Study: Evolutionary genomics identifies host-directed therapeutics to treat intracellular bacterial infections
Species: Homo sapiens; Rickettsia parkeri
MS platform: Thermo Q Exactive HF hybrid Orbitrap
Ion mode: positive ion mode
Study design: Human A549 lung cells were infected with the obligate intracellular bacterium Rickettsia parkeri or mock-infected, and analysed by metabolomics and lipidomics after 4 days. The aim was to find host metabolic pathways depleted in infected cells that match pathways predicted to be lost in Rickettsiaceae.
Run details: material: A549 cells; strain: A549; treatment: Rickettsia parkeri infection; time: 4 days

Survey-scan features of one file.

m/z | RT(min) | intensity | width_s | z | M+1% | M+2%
813.6139 | 6.98 | 1.3e6 | 2 | - | - | -
591.4964 | 6.99 | 8.5e6 | 4 | 1 | 39 | 10
864.6453 | 6.99 | 5.7e6 | 8 | 1 | 59 | -
782.6511 | 6.99 | 4.9e6 | 6 | - | - | -
620.5621 | 6.99 | 3.0e6 | 5 | 1 | 44 | -
788.6156 | 6.99 | 2.1e6 | 18 | 1 | 48 | -
551.5032 | 6.99 | 1.8e6 | 4 | 1 | 36 | -
596.5979 | 6.99 | 1.5e6 | 6 | 1 | 41 | -
607.4702 | 6.99 | 1.2e6 | 4 | - | - | -
576.5050 | 6.99 | 9.5e5 | 3 | - | - | -
822.6398 | 7.00 | 2.4e6 | 6 | 1 | 55 | -
620.5968 | 7.00 | 1.5e6 | 5 | - | - | -
1144.0086 | 7.00 | 8.5e5 | 4 | 1 | 95 | -
629.5509 | 7.00 | 9.3e6 | 4 | 1 | 50 | 11
1186.0189 | 7.00 | 2.9e6 | 3 | 1 | 87 | 34
611.5405 | 7.00 | 1.9e6 | 4 | - | - | -
1160.0025 | 7.00 | 1.0e6 | 3 | 1 | 114 | -
764.6419 | 7.00 | 9.9e5 | 8 | - | - | -
1170.0241 | 7.01 | 1.4e6 | 8 | - | - | -
387.2895 | 7.01 | 1.3e6 | 4 | - | - | -
791.5646 | 7.01 | 8.9e5 | 12 | - | - | -
918.6949 | 7.02 | 8.4e6 | 6 | 1 | 57 | 21
944.7102 | 7.02 | 1.3e6 | 11 | - | - | -
1181.0624 | 7.02 | 1.2e6 | 3 | 1 | 73 | -
658.5780 | 7.02 | 1.1e6 | 6 | - | - | -
638.6071 | 7.02 | 8.6e5 | 7 | - | - | -
798.6013 | 7.02 | 3.9e6 | 5 | 1 | 48 | -
537.5358 | 7.02 | 2.8e6 | 37 | - | - | -
768.5896 | 7.02 | 2.1e6 | 5 | - | - | -
926.7321 | 7.02 | 1.2e6 | 9 | - | - | -
758.6036 | 7.03 | 7.2e6 | 11 | 1 | 46 | 8
824.6163 | 7.03 | 4.4e6 | 5 | 1 | 62 | 15
651.5764 | 7.03 | 1.5e6 | 6 | - | - | -
655.5662 | 7.03 | 1.4e6 | 5 | 1 | 55 | -
1122.7873 | 7.03 | 1.3e6 | 6 | 1 | 77 | -
794.6080 | 7.03 | 9.7e5 | 3 | - | - | -
633.4861 | 7.04 | 5.2e6 | 6 | 1 | 42 | 14
672.5915 | 7.04 | 3.5e6 | 5 | 1 | 51 | -
890.6610 | 7.04 | 2.5e6 | 9 | 1 | 59 | -
1212.0342 | 7.05 | 7.7e6 | 4 | 1 | 86 | 34
683.5017 | 7.05 | 4.5e6 | 5 | 1 | 48 | 21
1207.0792 | 7.05 | 3.0e6 | 4 | 1 | 86 | 44
664.4582 | 7.05 | 1.9e6 | 21 | - | - | -
696.6497 | 7.05 | 1.7e6 | 5 | 1 | 63 | -
1257.0945 | 7.05 | 1.2e6 | 3 | 1 | 82 | -
632.5979 | 7.05 | 1.1e6 | 6 | - | - | -
682.6345 | 7.05 | 1.1e6 | 6 | 1 | 51 | -
747.6690 | 7.05 | 1.0e6 | 5 | - | - | -
313.2735 | 7.05 | 1.1e7 | 6 | 1 | 22 | -
690.6024 | 7.05 | 4.6e6 | 5 | 1 | 43 | 14
595.5297 | 7.05 | 3.8e6 | 5 | 1 | 41 | 13
650.5722 | 7.05 | 3.6e6 | 6 | - | - | -
1262.0498 | 7.05 | 3.6e6 | 4 | 1 | 86 | -
361.2736 | 7.05 | 3.2e6 | 5 | 1 | 20 | -
627.5355 | 7.05 | 1.3e6 | 5 | 1 | 59 | -
898.6537 | 7.05 | 1.2e6 | 12 | - | - | -
732.6506 | 7.05 | 9.8e5 | 4 | 1 | 65 | -
848.6621 | 7.06 | 2.4e6 | 5 | 1 | 80 | -
287.2369 | 7.06 | 1.4e6 | 5 | - | - | -
693.5432 | 7.06 | 1.0e6 | 6 | 1 | 59 | -
688.5876 | 7.07 | 9.8e6 | 6 | 1 | 45 | -
645.5454 | 7.07 | 9.0e6 | 5 | 1 | 41 | 12
808.6639 | 7.07 | 6.5e6 | 5 | 1 | 56 | -
748.5854 | 7.07 | 5.8e6 | 5 | 1 | 52 | 11
676.5878 | 7.07 | 4.9e6 | 6 | 1 | 39 | -
1238.0498 | 7.07 | 4.8e6 | 4 | 1 | 89 | 36
1182.7932 | 7.07 | 2.2e6 | 12 | 1 | 73 | 33
1233.0930 | 7.07 | 1.9e6 | 4 | 1 | 75 | 33
746.6661 | 7.07 | 1.8e6 | 5 | - | - | -
1288.0653 | 7.07 | 1.7e6 | 4 | 1 | 83 | 41
745.5946 | 7.07 | 1.4e6 | 12 | - | - | -
806.6062 | 7.07 | 1.3e6 | 5 | - | - | -
646.6122 | 7.07 | 1.1e6 | 6 | - | - | -
1259.1064 | 7.07 | 1.0e6 | 5 | - | - | -
636.5931 | 7.07 | 9.5e5 | 6 | 1 | 56 | -
269.2261 | 7.07 | 8.9e5 | 5 | - | - | -
804.6476 | 7.07 | 8.8e5 | 4 | 1 | 60 | -
664.6235 | 7.07 | 8.1e5 | 5 | - | - | -
837.6821 | 7.07 | 4.6e6 | 5 | 1 | 58 | -
553.5750 | 7.07 | 2.4e6 | 4 | 1 | 22 | -
1171.0262 | 7.07 | 1.3e6 | 4 | 1 | 39 | -
874.6680 | 7.07 | 1.0e6 | 5 | 1 | 60 | -
603.5346 | 7.08 | 8.2e6 | 7 | 1 | 46 | 13
579.5351 | 7.08 | 6.6e6 | 5 | 1 | 32 | 7
553.5194 | 7.08 | 5.3e6 | 3 | 1 | 36 | -
596.5615 | 7.08 | 4.0e6 | 6 | 1 | 38 | 10
311.2580 | 7.08 | 3.2e6 | 5 | 1 | 18 | -
535.5085 | 7.08 | 2.3e6 | 4 | 1 | 24 | -
714.6037 | 7.08 | 2.0e6 | 5 | - | - | -
561.5246 | 7.08 | 1.6e6 | 6 | 1 | 49 | -
570.5462 | 7.08 | 1.3e6 | 5 | - | - | -
666.5669 | 7.08 | 1.1e6 | 3 | - | - | -
367.3206 | 7.08 | 9.8e5 | 6 | - | - | -
571.5485 | 7.08 | 9.5e5 | 3 | - | - | -
301.7985 | 7.08 | 9.3e5 | 3 | - | - | -
652.5844 | 7.08 | 8.3e5 | 5 | - | - | -
621.5446 | 7.09 | 2.6e6 | 5 | 1 | 40 | -
722.6665 | 7.09 | 1.4e6 | 6 | 1 | 68 | -
667.6056 | 7.09 | 1.1e6 | 3 | - | - | -
644.5608 | 7.09 | 1.1e6 | 6 | - | - | -
552.5716 | 7.10 | 5.1e6 | 5 | - | - | -
575.5010 | 7.10 | 1.7e6 | 5 | - | - | -
1196.0403 | 7.10 | 1.6e6 | 5 | 1 | 90 | -
652.6724 | 7.10 | 1.5e6 | 35 | - | - | -
1264.0621 | 7.11 | 2.6e6 | 9 | 1 | 84 | 44
300.1444 | 7.11 | 1.5e6 | 10 | - | - | -
715.6072 | 7.11 | 8.8e5 | 6 | - | - | -
659.5017 | 7.12 | 4.0e6 | 8 | 1 | 38 | 14
601.5168 | 7.12 | 1.9e6 | 7 | 1 | 43 | -
1496.9558 | 7.12 | 9.9e5 | 5 | - | - | -
792.6677 | 7.12 | 3.3e6 | 6 | 1 | 67 | 21
825.6564 | 7.12 | 2.5e6 | 6 | - | - | -
630.6163 | 7.12 | 1.4e6 | 15 | 1 | 47 | -
1222.0539 | 7.12 | 9.6e5 | 6 | 1 | 75 | 39
832.6638 | 7.13 | 8.5e6 | 5 | 1 | 49 | 17
602.5877 | 7.13 | 2.5e6 | 6 | - | - | -
634.6139 | 7.13 | 1.8e6 | 5 | 1 | 47 | 15
264.2685 | 7.13 | 9.5e5 | 6 | - | - | -
620.5980 | 7.15 | 8.1e6 | 6 | 1 | 44 | 11
594.5823 | 7.15 | 6.1e6 | 5 | 1 | 42 | 8
354.2850 | 7.15 | 3.3e6 | 310 | - | - | -
744.5907 | 7.15 | 2.3e6 | 15 | - | - | -
642.5806 | 7.15 | 1.6e6 | 6 | 1 | 33 | -
604.6024 | 7.15 | 1.3e6 | 6 | - | - | -
576.5718 | 7.15 | 2.3e6 | 5 | 1 | 44 | -
766.6553 | 7.15 | 1.9e6 | 5 | 1 | 49 | 14
770.6059 | 7.15 | 1.4e6 | 12 | - | - | -
603.5911 | 7.15 | 1.0e6 | 6 | - | - | -
1497.9606 | 7.15 | 8.2e5 | 5 | - | - | -
806.6486 | 7.16 | 3.1e6 | 5 | 1 | 54 | -
616.5645 | 7.16 | 1.2e6 | 4 | 1 | 34 | -
809.6245 | 7.17 | 1.1e6 | 7 | - | - | -
578.5874 | 7.17 | 2.8e6 | 6 | 1 | 43 | 12
365.3050 | 7.17 | 1.2e6 | 7 | - | - | -
740.6196 | 7.17 | 8.9e5 | 4 | 1 | 59 | -
830.6630 | 7.18 | 5.2e6 | 9 | - | - | -
902.6996 | 7.18 | 8.9e5 | 5 | 1 | 49 | -
849.6840 | 7.19 | 2.8e6 | 5 | - | - | -
655.5663 | 7.19 | 2.5e6 | 5 | 1 | 47 | -
1293.8781 | 7.19 | 1.4e6 | 5 | - | - | -
672.5926 | 7.20 | 6.7e6 | 5 | 1 | 49 | 15
824.6166 | 7.20 | 8.8e6 | 5 | 1 | 54 | -
808.6213 | 7.20 | 2.0e6 | 7 | - | - | -
804.6490 | 7.20 | 8.8e5 | 3 | 1 | 62 | -
774.6380 | 7.21 | 5.1e6 | 6 | 1 | 50 | -
1152.7987 | 7.21 | 3.8e6 | 6 | 1 | 71 | 35
876.6860 | 7.21 | 3.5e6 | 6 | 1 | 62 | -
677.5476 | 7.21 | 1.4e6 | 5 | 1 | 43 | -
842.7169 | 7.21 | 1.4e6 | 10 | 1 | 33 | -
1294.8807 | 7.21 | 1.2e6 | 5 | - | - | -
758.5701 | 7.21 | 9.8e5 | 19 | - | - | -
876.6461 | 7.21 | 9.4e5 | 4 | 1 | 54 | -
859.7305 | 7.21 | 8.9e5 | 7 | - | - | -
846.6741 | 7.22 | 1.0e7 | 5 | 1 | 57 | -
628.6032 | 7.22 | 1.0e7 | 5 | 1 | 49 | -
823.6684 | 7.22 | 9.2e6 | 5 | 1 | 52 | -
668.5957 | 7.22 | 6.5e6 | 6 | 1 | 45 | 11
826.6306 | 7.22 | 4.7e6 | 9 | - | - | -
831.6641 | 7.22 | 2.6e6 | 6 | - | - | -
836.7019 | 7.22 | 1.2e6 | 4 | 1 | 77 | -
771.6106 | 7.22 | 8.4e5 | 11 | - | - | -
802.7758 | 7.22 | 8.3e5 | 4 | - | - | -
733.7189 | 7.22 | 3.4e6 | 6 | 1 | 47 | -
704.6668 | 7.22 | 2.7e6 | 5 | 1 | 40 | 13
747.7340 | 7.22 | 2.3e6 | 6 | 1 | 54 | 19
651.5327 | 7.22 | 2.2e6 | 5 | 1 | 48 | -
538.5573 | 7.22 | 2.0e6 | 5 | 1 | 48 | -
698.6082 | 7.22 | 1.1e6 | 5 | 1 | 54 | 30
646.5783 | 7.23 | 6.9e6 | 5 | 1 | 48 | 10
650.5723 | 7.23 | 5.5e6 | 5 | 1 | 46 | -
629.5513 | 7.23 | 3.0e6 | 6 | 1 | 49 | -
822.6354 | 7.23 | 2.2e6 | 6 | - | - | -
655.5280 | 7.23 | 2.1e6 | 5 | 1 | 43 | -
860.6396 | 7.25 | 1.9e6 | 6 | - | - | -
827.6696 | 7.26 | 1.0e7 | 5 | - | - | -
785.6259 | 7.26 | 1.9e6 | 6 | 1 | 19 | -
848.6515 | 7.26 | 1.8e6 | 5 | 1 | 44 | -
856.6794 | 7.27 | 8.7e6 | 8 | 1 | 39 | -
650.6083 | 7.27 | 1.7e6 | 6 | 1 | 51 | -
861.6430 | 7.27 | 9.4e5 | 7 | - | - | -
858.7117 | 7.27 | 1.4e6 | 7 | 1 | 50 | -
632.5987 | 7.27 | 1.0e6 | 5 | 1 | 36 | -
857.7172 | 7.28 | 1.4e6 | 4 | - | - | -
801.6551 | 7.29 | 8.2e6 | 3 | - | - | -
920.7106 | 7.29 | 4.5e6 | 9 | 1 | 56 | -
798.6355 | 7.29 | 2.3e6 | 6 | 1 | 48 | -
834.7086 | 7.30 | 3.3e6 | 9 | 1 | 28 | -
693.5438 | 7.30 | 3.0e6 | 5 | - | - | -
709.5159 | 7.30 | 9.4e5 | 7 | - | - | -
634.6136 | 7.30 | 9.3e5 | 6 | - | - | -
688.5879 | 7.31 | 9.5e6 | 5 | 1 | 50 | -
796.6657 | 7.31 | 3.6e6 | 6 | 1 | 55 | 17
836.6586 | 7.32 | 4.1e6 | 6 | 1 | 45 | -
882.6948 | 7.32 | 3.2e6 | 9 | 1 | 68 | -
694.5473 | 7.32 | 1.3e6 | 5 | - | - | -
1162.8185 | 7.32 | 1.2e6 | 5 | 1 | 57 | 28
670.5773 | 7.32 | 8.3e5 | 4 | - | - | -
622.5777 | 7.32 | 1.1e6 | 5 | 1 | 39 | -
605.5509 | 7.32 | 9.2e5 | 7 | 1 | 42 | -
851.6716 | 7.33 | 1.8e6 | 10 | - | - | -
652.6239 | 7.33 | 8.3e5 | 8 | 1 | 43 | -
782.6064 | 7.34 | 4.4e6 | 6 | 1 | 47 | -
860.7217 | 7.34 | 3.7e6 | 6 | 1 | 58 | 17
808.6224 | 7.34 | 1.8e6 | 6 | 1 | 57 | -
886.7376 | 7.34 | 1.1e6 | 5 | - | - | -
824.6497 | 7.35 | 8.5e6 | 6 | 1 | 54 | -
1136.8035 | 7.35 | 7.2e6 | 5 | 1 | 66 | 25
666.5668 | 7.35 | 6.5e6 | 4 | 1 | 46 | -
529.4620 | 7.35 | 5.6e6 | 4 | 1 | 39 | 8
850.6679 | 7.35 | 2.9e6 | 10 | - | - | -
1153.8307 | 7.35 | 1.7e6 | 6 | 1 | 67 | -
473.3991 | 7.35 | 1.5e6 | 4 | 1 | 26 | -
990.7456 | 7.35 | 1.3e6 | 5 | 1 | 55 | -
846.7056 | 7.35 | 9.0e5 | 5 | 1 | 58 | -
694.5977 | 7.36 | 1.4e6 | 4 | - | - | -
651.6515 | 7.36 | 1.2e6 | 6 | - | - | -
671.5219 | 7.36 | 1.2e6 | 4 | 1 | 56 | -
1158.7854 | 7.37 | 2.4e6 | 5 | 1 | 60 | 25
812.6971 | 7.37 | 1.2e6 | 5 | - | - | -
694.7188 | 7.38 | 7.4e6 | 5 | 1 | 50 | 12
628.6031 | 7.38 | 4.9e6 | 5 | 1 | 44 | -
878.7005 | 7.38 | 3.4e6 | 7 | 1 | 61 | 17
765.5779 | 7.38 | 3.2e6 | 37 | 1 | 34 | -
638.6560 | 7.38 | 2.2e6 | 11 | - | - | -
704.6669 | 7.38 | 1.8e6 | 5 | - | - | -
624.6414 | 7.38 | 1.3e6 | 29 | 1 | 46 | -
786.6822 | 7.38 | 1.1e6 | 4 | - | - | -
596.5982 | 7.38 | 8.0e5 | 5 | 1 | 43 | -
853.6854 | 7.38 | 6.9e6 | 17 | - | - | -
668.5967 | 7.38 | 4.4e6 | 5 | 1 | 53 | 14
733.7186 | 7.38 | 2.3e6 | 5 | 1 | 54 | -
747.7340 | 7.38 | 1.7e6 | 6 | 1 | 64 | 15
1316.0857 | 7.38 | 9.8e5 | 5 | 1 | 107 | 58
626.5722 | 7.38 | 9.1e5 | 13 | - | - | -
424.3634 | 7.38 | 8.3e5 | 26 | - | - | -
631.5286 | 7.38 | 8.2e5 | 7 | 1 | 37 | -
680.7031 | 7.39 | 7.5e6 | 5 | 1 | 47 | 13
685.5171 | 7.39 | 2.8e6 | 6 | 1 | 46 | 15
666.6871 | 7.39 | 2.3e6 | 11 | 1 | 38 | 14
647.5625 | 7.39 | 1.8e6 | 5 | 1 | 41 | 15
341.3049 | 7.39 | 1.8e6 | 6 | - | - | -
615.5807 | 7.39 | 1.1e6 | 5 | 1 | 43 | -
363.2894 | 7.39 | 1.0e6 | 7 | 1 | 34 | -
1074.7734 | 7.39 | 8.6e5 | 9 | - | - | -
844.6526 | 7.40 | 1.4e6 | 4 | 1 | 52 | -
639.6598 | 7.40 | 1.1e6 | 9 | - | - | -
732.5907 | 7.41 | 8.2e5 | 6 | - | - | -
643.5278 | 7.41 | 4.0e6 | 6 | 1 | 43 | 11
692.6179 | 7.41 | 2.3e6 | 6 | 1 | 51 | -
748.6818 | 7.41 | 1.6e6 | 5 | 1 | 54 | 13
695.5589 | 7.42 | 2.5e6 | 6 | 1 | 49 | 14
650.6068 | 7.43 | 9.0e5 | 6 | - | - | -
655.5664 | 7.44 | 3.3e6 | 5 | 1 | 49 | -
824.6850 | 7.44 | 2.7e6 | 7 | 1 | 39 | -
666.6384 | 7.44 | 2.0e6 | 6 | 1 | 39 | -
677.5481 | 7.45 | 3.7e6 | 4 | 1 | 47 | 14
656.5962 | 7.45 | 1.8e6 | 4 | 1 | 40 | -
944.7108 | 7.45 | 1.4e6 | 7 | 1 | 61 | -
772.6583 | 7.45 | 1.2e6 | 7 | 1 | 52 | -
693.5228 | 7.45 | 9.1e5 | 4 | 1 | 46 | -
848.6886 | 7.46 | 2.1e6 | 6 | 1 | 66 | -
652.5884 | 7.46 | 1.7e6 | 8 | - | - | -
653.5483 | 7.46 | 1.6e6 | 4 | 1 | 50 | -
780.5901 | 7.46 | 1.5e6 | 5 | 1 | 59 | -
700.6245 | 7.46 | 8.3e5 | 4 | 1 | 49 | -
634.6137 | 7.46 | 7.4e6 | 4 | 1 | 47 | 10
648.5927 | 7.46 | 3.7e6 | 5 | 1 | 53 | -
616.6043 | 7.46 | 2.5e6 | 4 | 1 | 42 | -
820.6640 | 7.46 | 2.5e6 | 3 | 1 | 54 | -
686.6059 | 7.46 | 2.3e6 | 3 | 1 | 50 | -
631.5658 | 7.46 | 1.8e6 | 5 | 1 | 45 | -
660.5909 | 7.46 | 1.1e6 | 3 | 1 | 68 | -
857.7157 | 7.46 | 1.1e6 | 7 | - | - | -
721.7179 | 7.46 | 1.0e6 | 5 | - | - | -
735.7332 | 7.46 | 8.9e5 | 4 | 1 | 48 | -
692.6660 | 7.46 | 8.6e5 | 3 | 1 | 38 | -
863.6974 | 7.47 | 8.9e6 | 3 | 1 | 59 | 17
798.6821 | 7.47 | 7.6e6 | 6 | - | - | -
894.6943 | 7.47 | 6.9e6 | 6 | - | - | -
803.7022 | 7.47 | 5.9e6 | 4 | 1 | 59 | 19
665.6272 | 7.47 | 3.3e6 | 4 | - | - | -
608.5981 | 7.47 | 1.4e6 | 4 | - | - | -
800.6866 | 7.47 | 1.3e6 | 6 | - | - | -
946.7234 | 7.47 | 1.1e6 | 7 | 1 | 50 | -
780.6712 | 7.47 | 8.1e5 | 6 | - | - | -
827.7031 | 7.48 | 4.3e6 | 5 | - | - | -
866.6607 | 7.48 | 2.6e6 | 9 | 1 | 49 | -
869.6823 | 7.48 | 9.9e5 | 8 | - | - | -
922.7178 | 7.48 | 9.4e5 | 4 | - | - | -
902.7296 | 7.48 | 2.1e6 | 6 | 1 | 58 | -
609.6021 | 7.49 | 8.7e5 | 4 | - | - | -
638.6084 | 7.50 | 5.7e6 | 6 | 1 | 47 | 20
799.6854 | 7.50 | 4.4e6 | 6 | - | - | -
620.5976 | 7.50 | 3.1e6 | 11 | 1 | 55 | -
1573.2984 | 7.50 | 2.5e6 | 4 | 1 | 107 | 72
789.6185 | 7.50 | 9.4e5 | 5 | - | - | -
784.6221 | 7.51 | 9.4e6 | 10 | 1 | 68 | -
808.6215 | 7.51 | 2.5e6 | 5 | - | - | -
814.6311 | 7.51 | 1.8e6 | 10 | - | - | -
1234.5374 | 7.51 | 1.3e6 | 4 | 2 | 78 | -
301.7884 | 7.51 | 3.5e6 | 7 | - | - | -
816.7761 | 7.51 | 3.1e6 | 6 | - | - | -
900.6671 | 7.51 | 2.9e6 | 9 | 1 | 69 | -
831.7128 | 7.51 | 1.9e6 | 4 | 1 | 32 | -
854.6574 | 7.51 | 1.6e6 | 5 | - | - | -
1000.7658 | 7.51 | 9.2e5 | 4 | - | - | -
1511.2517 | 7.51 | 9.2e5 | 3 | - | - | -
873.7529 | 7.52 | 4.2e6 | 6 | 1 | 66 | -
838.6335 | 7.52 | 1.2e6 | 3 | - | - | -
817.0208 | 7.53 | 2.5e6 | 6 | - | - | -
814.3585 | 7.53 | 2.4e6 | 6 | 1 | 80 | -
816.0535 | 7.53 | 1.1e6 | 5 | - | - | -
809.6276 | 7.53 | 1.1e6 | 6 | - | - | -
818.2102 | 7.53 | 8.2e5 | 4 | - | - | -
974.7497 | 7.54 | 4.8e6 | 6 | 1 | 64 | 20
817.1484 | 7.54 | 1.3e6 | 4 | - | - | -
816.0746 | 7.54 | 1.2e6 | 4 | - | - | -
815.2790 | 7.54 | 4.2e6 | 5 | 3 | 224 | -
301.7962 | 7.54 | 3.9e6 | 4 | - | - | -
816.0997 | 7.54 | 2.8e6 | 4 | - | - | -
816.2781 | 7.54 | 2.4e6 | 5 | 3 | 233 | -
1245.5292 | 7.54 | 1.5e6 | 6 | 2 | 85 | -
815.3263 | 7.54 | 1.1e6 | 5 | 1 | 80 | -
866.7035 | 7.54 | 9.2e5 | 7 | - | - | -
818.6631 | 7.55 | 9.8e6 | 6 | 1 | 50 | -
847.6897 | 7.55 | 3.0e6 | 8 | - | - | -
853.6533 | 7.55 | 2.7e6 | 6 | - | - | -
760.6207 | 7.56 | 5.9e6 | 9 | 1 | 43 | 18
1484.2344 | 7.56 | 5.5e6 | 5 | 1 | 99 | 61
816.1464 | 7.56 | 2.4e6 | 5 | - | - | -
816.5866 | 7.56 | 2.0e6 | 6 | - | - | -
660.6306 | 7.56 | 1.3e6 | 6 | 1 | 51 | -
1576.3095 | 7.56 | 1.1e6 | 7 | - | - | -
630.5533 | 7.56 | 1.0e6 | 4 | - | - | -
301.7926 | 7.56 | 4.2e6 | 5 | - | - | -
814.6713 | 7.56 | 2.3e6 | 8 | - | - | -
790.5596 | 7.56 | 9.3e5 | 10 | - | - | -
364.2929 | 7.56 | 8.9e5 | 5 | - | - | -
666.5621 | 7.56 | 8.9e5 | 3 | - | - | -
341.3050 | 7.57 | 1.1e7 | 5 | 1 | 24 | -
854.7014 | 7.57 | 9.3e6 | 19 | - | - | -
647.5612 | 7.57 | 5.7e6 | 5 | 1 | 40 | 12
691.6079 | 7.57 | 5.3e6 | 8 | - | - | -
1311.1429 | 7.57 | 1.2e6 | 4 | - | - | -
718.5754 | 7.57 | 9.9e5 | 5 | - | - | -
271.2421 | 7.57 | 8.2e5 | 5 | - | - | -
928.7480 | 7.58 | 2.9e6 | 6 | 1 | 79 | -
748.6837 | 7.58 | 1.7e6 | 5 | - | - | -
946.7256 | 7.58 | 1.6e6 | 6 | - | - | -
918.6922 | 7.58 | 1.4e6 | 6 | 1 | 63 | -
289.2524 | 7.58 | 1.3e6 | 4 | - | - | -
1316.0970 | 7.58 | 1.0e6 | 4 | 1 | 107 | -
920.7110 | 7.58 | 1.1e7 | 6 | 1 | 53 | -
892.6764 | 7.58 | 5.9e6 | 4 | 1 | 47 | -
685.5183 | 7.58 | 4.2e6 | 3 | 1 | 51 | -
363.2895 | 7.58 | 2.7e6 | 5 | - | - | -
856.7134 | 7.58 | 1.6e6 | 6 | 1 | 58 | -
695.5586 | 7.58 | 1.3e6 | 4 | 1 | 50 | -
904.7144 | 7.58 | 1.2e6 | 2 | - | - | -
954.7651 | 7.58 | 1.1e6 | 3 | - | - | -
690.6032 | 7.59 | 1.0e7 | 8 | - | - | -
634.6141 | 7.59 | 3.5e6 | 5 | - | - | -
692.6147 | 7.59 | 2.7e6 | 6 | 1 | 45 | -
716.6189 | 7.59 | 2.5e6 | 6 | 1 | 50 | -
1224.0696 | 7.59 | 2.1e6 | 3 | 1 | 87 | -
1250.0857 | 7.59 | 1.1e6 | 3 | 1 | 84 | -
646.6135 | 7.61 | 7.0e6 | 5 | 1 | 48 | -
855.7047 | 7.61 | 4.7e6 | 19 | - | - | -
1132.0451 | 7.61 | 3.7e6 | 4 | 1 | 75 | 35
786.6367 | 7.61 | 3.1e6 | 10 | - | - | -
1153.1051 | 7.61 | 2.2e6 | 4 | 1 | 90 | 42
1127.0900 | 7.61 | 1.4e6 | 3 | 1 | 94 | -
766.6566 | 7.61 | 1.3e6 | 7 | 1 | 67 | -
874.7056 | 7.61 | 1.3e6 | 8 | - | - | -
313.2737 | 7.61 | 7.7e6 | 5 | 1 | 23 | -
537.5232 | 7.61 | 7.6e6 | 3 | 1 | 32 | 7
790.6678 | 7.61 | 2.2e6 | 5 | 1 | 51 | -
686.6065 | 7.61 | 1.8e6 | 3 | 1 | 52 | -
681.4840 | 7.61 | 1.7e6 | 18 | - | - | -
915.7978 | 7.61 | 1.5e6 | 5 | 1 | 51 | -
947.7286 | 7.61 | 9.5e5 | 4 | - | - | -
572.5618 | 7.62 | 2.4e6 | 4 | 1 | 37 | -
742.6350 | 7.62 | 1.4e6 | 5 | 1 | 57 | -
563.5401 | 7.63 | 1.1e7 | 5 | 1 | 50 | 10
1158.0603 | 7.63 | 6.0e6 | 4 | 1 | 74 | 36
548.5042 | 7.63 | 3.8e6 | 10 | 1 | 47 | -
852.6447 | 7.63 | 2.0e6 | 6 | - | - | -
836.6932 | 7.63 | 2.0e6 | 6 | - | - | -
929.8133 | 7.63 | 1.5e6 | 5 | 1 | 72 | 25
652.5879 | 7.63 | 1.3e6 | 5 | - | - | -
648.6290 | 7.63 | 9.3e6 | 6 | 1 | 48 | 13
666.6385 | 7.63 | 6.1e6 | 6 | 1 | 48 | 11
867.7343 | 7.63 | 9.2e5 | 4 | - | - | -
1179.1202 | 7.64 | 2.2e6 | 4 | 1 | 77 | 33
264.2687 | 7.64 | 1.8e6 | 5 | - | - | -
895.6980 | 7.64 | 1.5e6 | 6 | - | - | -
787.6396 | 7.64 | 1.3e6 | 10 | - | - | -
848.6882 | 7.64 | 1.1e6 | 6 | 1 | 55 | -
792.6729 | 7.64 | 8.4e5 | 6 | - | - | -
877.6528 | 7.64 | 8.3e5 | 6 | - | - | -
